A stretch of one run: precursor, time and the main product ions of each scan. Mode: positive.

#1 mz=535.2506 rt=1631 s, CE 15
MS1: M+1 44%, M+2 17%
30-100%: 255.0327, 253.0162, 179.0014
10-30%: 297.0788, 256.0345, 254.0174, 194.9960, 180.9982, 180.0024
0-10%: 298.0850, 271.0291, 257.0328, 192.9794, 176.9872

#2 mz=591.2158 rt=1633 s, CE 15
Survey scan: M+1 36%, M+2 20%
30-100%: 591.2227, 591.2134, 543.5715
10-30%: 551.9868, 549.9808, 454.2662, 444.6656, 443.3347, 441.9078, 367.3204, 327.2292, 323.2020, 309.3300, 250.9706

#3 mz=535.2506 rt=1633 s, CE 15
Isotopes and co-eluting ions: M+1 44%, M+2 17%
30-100%: 255.0322, 253.0165, 179.0009
10-30%: 297.0784, 257.0296, 256.0338, 254.0169, 194.9956, 180.9978, 180.0018
0-10%: 298.0816, 271.0279, 255.0113, 192.9798

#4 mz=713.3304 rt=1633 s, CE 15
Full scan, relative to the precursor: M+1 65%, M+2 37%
30-100%: 357.0786, 355.0669, 353.0527, 313.0187, 239.0028
10-30%: 594.2456, 593.2360, 475.1607, 358.0796, 356.0683, 315.0307, 314.0217, 240.9992, 240.0042

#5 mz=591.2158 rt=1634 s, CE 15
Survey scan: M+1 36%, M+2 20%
30-100%: 591.2134, 124.1407
10-30%: 521.5225
0-10%: 558.4654, 553.0834, 531.2989, 470.7874, 434.9695, 317.2457, 291.1977, 255.0288, 254.9599, 222.0440, 205.1994

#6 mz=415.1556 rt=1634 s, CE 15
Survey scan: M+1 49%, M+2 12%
30-100%: 388.9745, 381.7642, 380.3832, 376.9025, 373.9156, 366.0837, 342.9581, 314.8274, 294.9993, 244.2336, 175.8578, 169.0001, 151.0237, 91.0524

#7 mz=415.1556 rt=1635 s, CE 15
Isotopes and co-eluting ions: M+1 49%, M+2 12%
30-100%: 400.9811, 374.9181, 373.9924, 372.9864, 361.8943, 355.9547, 331.9978, 331.9177, 330.3130, 326.9644, 321.2701, 316.3422, 314.9575, 234.0291

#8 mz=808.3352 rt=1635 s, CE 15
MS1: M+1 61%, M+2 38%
30-100%: 774.3013, 773.2973, 654.2131, 654.2009, 653.2055, 415.0325, 413.0177, 376.0009, 375.0029
10-30%: 493.0795, 376.9994, 299.9691, 298.9719, 223.0928

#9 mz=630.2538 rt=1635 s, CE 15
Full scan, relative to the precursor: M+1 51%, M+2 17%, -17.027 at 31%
30-100%: 314.9987
10-30%: 595.2181, 357.0419, 330.9948, 317.0005, 315.9971, 295.9947, 294.9958
0-10%: 597.2131, 596.2141, 481.4902, 316.0036, 312.9883, 238.9708

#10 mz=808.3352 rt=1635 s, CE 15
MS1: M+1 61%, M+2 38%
30-100%: 774.2995, 654.2057, 653.2043, 415.0306, 413.0190, 375.0022
10-30%: 773.3015, 773.2885, 655.2033, 533.1168, 416.0336, 376.0056, 298.9732, 223.0938

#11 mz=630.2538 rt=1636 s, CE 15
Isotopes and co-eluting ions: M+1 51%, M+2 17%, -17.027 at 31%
30-100%: 314.9998, 294.9933
10-30%: 595.2167, 475.1273, 357.0409, 331.9938, 330.9951, 316.9802, 315.9969, 295.9927, 255.9634, 254.9619
0-10%: 316.9958, 316.0115

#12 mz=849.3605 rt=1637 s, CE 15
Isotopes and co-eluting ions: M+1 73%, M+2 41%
30-100%: 810.3339, 790.4186, 790.3383, 769.4297, 764.9990, 712.0670, 611.3140, 583.8011, 395.1502, 233.8703, 226.1898, 120.9132, 80.9570, 79.9056

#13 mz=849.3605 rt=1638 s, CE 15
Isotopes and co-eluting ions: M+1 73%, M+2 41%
30-100%: 834.2870, 833.2692, 832.2978, 589.1608, 534.9948, 464.1193, 434.9515, 430.0878, 407.7412, 281.0479, 271.2239, 176.0423, 128.8900, 77.0947

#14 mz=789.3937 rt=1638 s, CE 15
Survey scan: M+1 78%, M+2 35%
30-100%: 774.3082, 661.6650, 654.2068, 653.2016, 495.0789, 494.0777, 452.0227, 417.0434, 415.0331, 413.0106, 377.0012, 375.0081, 374.9998, 135.0612

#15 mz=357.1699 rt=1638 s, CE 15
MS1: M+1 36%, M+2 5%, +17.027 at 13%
30-100%: 344.2906, 268.2982, 179.0330, 119.0868, 91.0547
10-30%: 345.0143, 344.9369, 342.9655, 342.9554, 328.9818, 315.9993, 240.2640, 236.9587, 180.1988

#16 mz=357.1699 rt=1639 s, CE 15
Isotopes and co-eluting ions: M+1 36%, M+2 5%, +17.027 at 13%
30-100%: 342.9611, 268.3007, 192.9780, 119.0884
10-30%: 328.9506, 314.3356, 312.9498, 305.1811, 296.9460, 242.2787, 180.0343, 179.1411, 117.0708, 91.0544

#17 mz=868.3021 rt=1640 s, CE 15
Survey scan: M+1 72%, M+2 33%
30-100%: 611.0852, 490.9961
10-30%: 854.2842, 853.2728, 852.2880, 835.2654, 834.2761, 834.2547, 833.2595, 613.0792, 492.9935, 474.9949, 449.9513, 448.9449

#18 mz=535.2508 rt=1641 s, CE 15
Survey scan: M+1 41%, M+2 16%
30-100%: 255.0326, 253.0172, 179.0012
10-30%: 297.0791, 257.0281, 256.0363, 254.0184, 180.9991, 180.0011
0-10%: 273.0416, 256.0303, 194.9951, 192.9808

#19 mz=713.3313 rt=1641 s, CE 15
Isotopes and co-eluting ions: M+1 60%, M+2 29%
30-100%: 355.0663, 313.0208, 239.0039
10-30%: 357.0811, 357.0645, 356.0671, 353.0516, 315.0335, 241.0031, 240.0024
0-10%: 475.1626, 358.0782, 314.0206, 252.9826

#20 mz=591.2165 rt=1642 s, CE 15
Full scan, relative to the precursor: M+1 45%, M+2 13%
30-100%: 591.2167, 531.2864, 516.2453, 454.9840, 442.1105, 383.8134, 341.2983, 323.6689, 314.9864, 313.0211, 243.9775, 221.0493, 185.1317, 183.9857

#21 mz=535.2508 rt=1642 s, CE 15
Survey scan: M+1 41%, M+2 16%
30-100%: 255.0321, 253.0162, 179.0011
10-30%: 297.0789, 256.0312, 254.0168, 194.9956, 180.0010
0-10%: 299.0786, 298.0789, 271.0262, 257.0303, 192.9808, 180.9995

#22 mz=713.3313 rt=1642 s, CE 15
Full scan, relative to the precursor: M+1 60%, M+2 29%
30-100%: 355.0679, 313.0193, 239.0046
10-30%: 475.1619, 357.0835, 356.0670, 314.0200, 240.9993, 240.0040
0-10%: 593.2391, 477.1649, 358.0851, 357.0688, 315.0374

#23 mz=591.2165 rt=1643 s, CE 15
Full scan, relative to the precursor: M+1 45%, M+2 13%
30-100%: 591.2179
10-30%: 586.0119, 533.3447, 503.0413, 471.1220, 453.9858, 413.2129, 224.0463, 192.0974, 169.0917, 160.9403
0-10%: 531.3031, 407.3162, 221.0433

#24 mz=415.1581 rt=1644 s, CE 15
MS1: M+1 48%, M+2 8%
30-100%: 411.9395, 395.4493, 374.9728, 372.9885, 358.9593, 355.2960, 350.9137, 332.9417, 312.9810, 283.9078, 273.2481, 244.2357, 163.1124, 83.9597

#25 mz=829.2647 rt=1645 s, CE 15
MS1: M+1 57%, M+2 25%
30-100%: 829.2672, 829.2529
10-30%: 775.3207, 771.2927, 655.2023, 601.3469, 585.1540, 494.1385, 418.0194
0-10%: 745.5723, 637.4390, 539.9694, 491.3926, 67.0548

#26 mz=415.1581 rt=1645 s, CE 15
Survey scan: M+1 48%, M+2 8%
30-100%: 388.8873, 122.0215
10-30%: 89.0589
0-10%: 397.4320, 376.8951, 374.9793, 372.9145, 313.9554, 299.0536, 296.0013, 284.2704, 259.1671, 243.2342, 141.9854

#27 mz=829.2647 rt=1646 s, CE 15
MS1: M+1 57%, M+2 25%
30-100%: 829.2646
0-10%: 794.8179, 776.2774, 759.6200, 748.8340, 741.6444, 730.5961, 657.2122, 631.0599, 493.0723, 453.0326, 385.6621, 299.9677, 293.1260

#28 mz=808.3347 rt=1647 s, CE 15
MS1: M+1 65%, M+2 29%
30-100%: 773.3003, 655.2021, 654.2051, 653.2076, 415.0326, 413.0161, 376.0017, 375.0018, 223.0930
10-30%: 775.2945, 774.2997, 451.0307, 416.0335, 298.9716

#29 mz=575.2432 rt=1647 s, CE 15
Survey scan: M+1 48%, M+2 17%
30-100%: 575.2457
10-30%: 519.0051, 447.7404, 273.8750, 215.9351
0-10%: 406.1223, 342.8138, 328.1352, 288.2486, 273.0858, 261.7127, 242.1715, 237.0158, 150.9915

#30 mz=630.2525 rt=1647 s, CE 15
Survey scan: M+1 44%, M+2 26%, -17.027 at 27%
30-100%: 315.0000, 294.9957
10-30%: 596.2186, 595.2233, 433.0745, 373.0430, 330.9951, 317.0010, 316.0025, 296.0014, 255.9664, 254.9622
0-10%: 594.2506, 296.9889

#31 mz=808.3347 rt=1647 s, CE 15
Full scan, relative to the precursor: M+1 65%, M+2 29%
30-100%: 774.3055, 773.2991, 654.2025, 653.2043, 415.0341, 375.0002, 223.0949
10-30%: 493.0800, 416.0335, 413.0131, 376.9979, 376.0027, 298.9697, 161.0795

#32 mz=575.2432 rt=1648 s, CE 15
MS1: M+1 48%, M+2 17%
30-100%: 575.2429
0-10%: 547.2325, 540.6193, 534.9947, 492.5406, 438.1272, 359.0629, 305.2719, 297.0836, 293.1590, 273.8430, 164.9853, 121.0095, 115.0962

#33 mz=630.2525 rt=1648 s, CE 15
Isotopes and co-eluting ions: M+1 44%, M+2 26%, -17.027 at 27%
30-100%: 595.2178, 355.0294, 330.9935, 315.0022, 314.9956, 294.9924, 254.9616
10-30%: 433.0741, 391.0321, 373.0413, 358.0436, 357.0422, 316.0006, 295.9973

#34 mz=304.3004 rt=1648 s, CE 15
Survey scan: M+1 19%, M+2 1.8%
30-100%: 304.2992, 212.2358, 91.0540
10-30%: 213.2402
0-10%: 297.2159, 285.9695, 255.9571, 247.1730, 224.9198, 213.2334, 179.0293, 92.0575, 65.0389, 60.8894

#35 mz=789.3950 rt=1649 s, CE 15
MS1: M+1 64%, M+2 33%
30-100%: 653.1966, 493.0815, 415.0309, 376.0004, 375.0060, 135.0632
10-30%: 775.2909, 773.3062, 654.2184, 654.1994, 494.0730, 374.9984, 241.1047, 161.0802

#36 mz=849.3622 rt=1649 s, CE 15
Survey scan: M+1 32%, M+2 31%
30-100%: 835.2862, 834.2703, 833.2585, 817.4398, 815.6749, 762.4843, 700.9844, 596.0956, 474.9917, 385.9573, 295.0664
10-30%: 831.2854, 790.4070, 553.0499

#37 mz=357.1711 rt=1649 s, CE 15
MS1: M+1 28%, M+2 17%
30-100%: 342.9601, 312.9511, 268.3024, 268.2949, 244.9546, 195.0691, 121.1015, 119.0843, 91.0550
10-30%: 328.9489, 315.9459, 313.9459, 302.1909, 298.9402

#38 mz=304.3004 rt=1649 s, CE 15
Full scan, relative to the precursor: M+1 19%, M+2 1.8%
30-100%: 304.2985, 212.2413, 212.2356, 91.0548
10-30%: 213.2410
0-10%: 302.0395, 272.9362, 270.9808, 268.9785, 266.9997, 258.9072, 247.2048, 163.0428, 92.0575

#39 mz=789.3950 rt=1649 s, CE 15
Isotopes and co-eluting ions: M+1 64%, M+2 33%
30-100%: 729.1863, 654.2145, 654.2018, 653.2141, 653.1978, 534.1157, 451.0301, 415.0334, 413.0177, 376.9999, 223.0923
10-30%: 493.0977, 161.0768, 136.0612

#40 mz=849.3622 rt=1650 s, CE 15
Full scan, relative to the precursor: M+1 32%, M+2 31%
30-100%: 815.6562, 551.0369, 475.0545, 448.9435, 436.9773, 432.9514, 248.3098, 210.0978, 209.1390, 135.0636
10-30%: 831.2892, 765.4843, 566.3431, 224.0978

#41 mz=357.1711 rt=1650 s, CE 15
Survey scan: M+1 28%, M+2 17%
30-100%: 324.1488, 268.2977
10-30%: 328.9413, 313.0144, 268.2884, 233.1549, 95.0875, 91.0536
0-10%: 312.9500, 297.9176, 268.8328, 213.9684, 120.9968, 119.0835

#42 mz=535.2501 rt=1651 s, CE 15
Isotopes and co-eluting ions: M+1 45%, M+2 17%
30-100%: 255.0319, 253.0166, 179.0006
10-30%: 297.0826, 297.0767, 257.0314, 256.0325, 254.0174, 180.9976, 180.0009
0-10%: 298.0827, 273.0403, 194.9954, 192.9828

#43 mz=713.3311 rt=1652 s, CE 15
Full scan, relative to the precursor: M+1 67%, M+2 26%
30-100%: 357.0813, 355.0660, 315.0363, 313.0200, 240.0045, 239.0036
10-30%: 476.1614, 475.1594, 359.0829, 358.0829, 356.0685, 315.0175, 241.0029
0-10%: 317.0318

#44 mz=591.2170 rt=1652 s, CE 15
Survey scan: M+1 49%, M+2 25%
30-100%: 385.2802
10-30%: 591.2179, 555.4067, 547.9272, 431.0245, 415.0711, 357.0489, 344.2681, 265.2708, 211.2057
0-10%: 577.0509, 560.6365, 558.4250, 275.9226

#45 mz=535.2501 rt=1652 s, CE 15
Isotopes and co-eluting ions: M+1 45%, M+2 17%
30-100%: 255.0318, 253.0165, 179.0009
10-30%: 297.0787, 256.0334, 254.0193, 180.0018
0-10%: 299.0796, 298.0851, 281.0509, 273.0439, 257.0300, 194.9960, 180.9984

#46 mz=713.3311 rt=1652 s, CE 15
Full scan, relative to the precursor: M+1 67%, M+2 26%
30-100%: 357.0792, 355.0668, 313.0193, 239.0029
10-30%: 358.0807, 356.0615, 355.0729, 353.0526, 315.0376, 315.0175, 314.0235, 252.9826, 240.0063
0-10%: 241.0063

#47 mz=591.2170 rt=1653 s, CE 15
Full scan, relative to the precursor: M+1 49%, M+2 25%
30-100%: 591.2220, 591.2087
10-30%: 584.1022, 576.5967, 557.1588, 551.0524, 549.2991, 523.8046, 455.3145, 281.0202, 211.1989, 178.1597, 149.1295, 50.9119

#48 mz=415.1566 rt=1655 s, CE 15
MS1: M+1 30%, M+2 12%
30-100%: 401.1187, 398.2536, 389.0527, 373.9877, 358.9010, 343.7025, 333.9921, 327.2173, 297.8264, 260.2448, 250.9689, 196.2045, 92.9748, 77.0043

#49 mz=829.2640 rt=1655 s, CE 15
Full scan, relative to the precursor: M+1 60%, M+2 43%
30-100%: 829.2679, 490.0295
10-30%: 741.4948, 655.2064, 518.2633, 496.1768, 417.0279, 400.2357, 253.2511
0-10%: 746.1751, 535.1112, 131.9952, 121.0385, 96.1066

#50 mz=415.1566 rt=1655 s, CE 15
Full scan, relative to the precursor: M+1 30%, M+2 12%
30-100%: 397.4205, 373.9203, 372.9874, 372.9138, 356.3102, 326.9648, 252.9863, 237.9574, 190.1434, 155.0832, 121.1034, 115.0575, 110.9222, 104.9827

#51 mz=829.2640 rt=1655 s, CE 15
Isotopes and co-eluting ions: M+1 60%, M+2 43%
30-100%: 829.2657, 122.8728
10-30%: 779.1467, 701.7897, 656.2174, 655.2020, 571.3057, 416.0363, 415.0186
0-10%: 758.4318, 595.2179, 554.9431, 454.0472, 451.0206

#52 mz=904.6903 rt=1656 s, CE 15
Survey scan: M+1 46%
30-100%: 904.6820, 308.3680
10-30%: 891.4182, 790.9671, 790.3831, 621.7549, 608.4102, 488.3184, 239.7999, 173.1548, 148.0863, 123.0147, 121.9656, 59.0494

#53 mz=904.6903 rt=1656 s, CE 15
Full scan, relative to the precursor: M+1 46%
30-100%: 904.6901
10-30%: 837.2699
0-10%: 849.6318, 789.1127, 725.7390, 689.7685, 637.0296, 606.6909, 604.1103, 595.1705, 556.5626, 234.1360, 135.0612, 105.0734

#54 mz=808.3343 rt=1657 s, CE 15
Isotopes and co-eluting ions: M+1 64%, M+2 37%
30-100%: 774.2964, 773.3031, 654.2054, 653.2034, 415.0341, 413.0190, 376.0007, 375.0009, 223.0928
10-30%: 655.2056, 493.0815, 451.0360, 416.0328, 298.9703

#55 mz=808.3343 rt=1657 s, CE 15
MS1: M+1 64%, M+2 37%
30-100%: 775.2961, 773.2971, 655.2043, 654.2065, 653.2048, 611.1597, 493.0806, 416.0326, 415.0341, 413.0163, 375.0025, 298.9704
10-30%: 376.0055, 161.0778

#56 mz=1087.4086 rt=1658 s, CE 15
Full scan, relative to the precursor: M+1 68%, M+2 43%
30-100%: 1047.3860, 969.6576, 909.5347, 877.4689, 856.2781, 812.2142, 662.5133, 452.7699, 366.3804, 338.3647, 261.1860, 256.2297, 140.9949, 50.9322

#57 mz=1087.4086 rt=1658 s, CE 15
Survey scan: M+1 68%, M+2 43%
30-100%: 234.1602
10-30%: 953.7871, 852.0254, 589.1378, 350.9423, 129.1241
0-10%: 1087.4177, 1066.9917, 987.1241, 980.2914, 977.5107, 905.6016, 849.4949, 248.9560

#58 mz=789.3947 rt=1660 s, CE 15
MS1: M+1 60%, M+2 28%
30-100%: 654.2037, 653.1959, 415.0334, 415.0184, 413.0178, 375.0012, 372.9831
10-30%: 611.1652, 535.1244, 505.8407, 223.0944, 190.8881, 121.0485, 75.0262

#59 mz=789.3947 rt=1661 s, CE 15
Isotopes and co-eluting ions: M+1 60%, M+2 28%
30-100%: 655.2126, 653.2117, 653.1965, 435.2946, 417.0372, 416.0400, 376.0055, 375.0006, 374.9950, 266.9984
10-30%: 773.2908, 493.0735, 477.0571, 451.0376

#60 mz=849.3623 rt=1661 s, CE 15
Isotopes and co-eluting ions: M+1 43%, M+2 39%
30-100%: 834.2532, 833.2724, 809.3209, 808.3377, 745.5938, 684.7074, 512.9480, 447.7925, 179.1306, 167.9145, 119.8622, 93.1011, 51.9479, 50.9338

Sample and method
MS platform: Waters SYNAPT G2-S
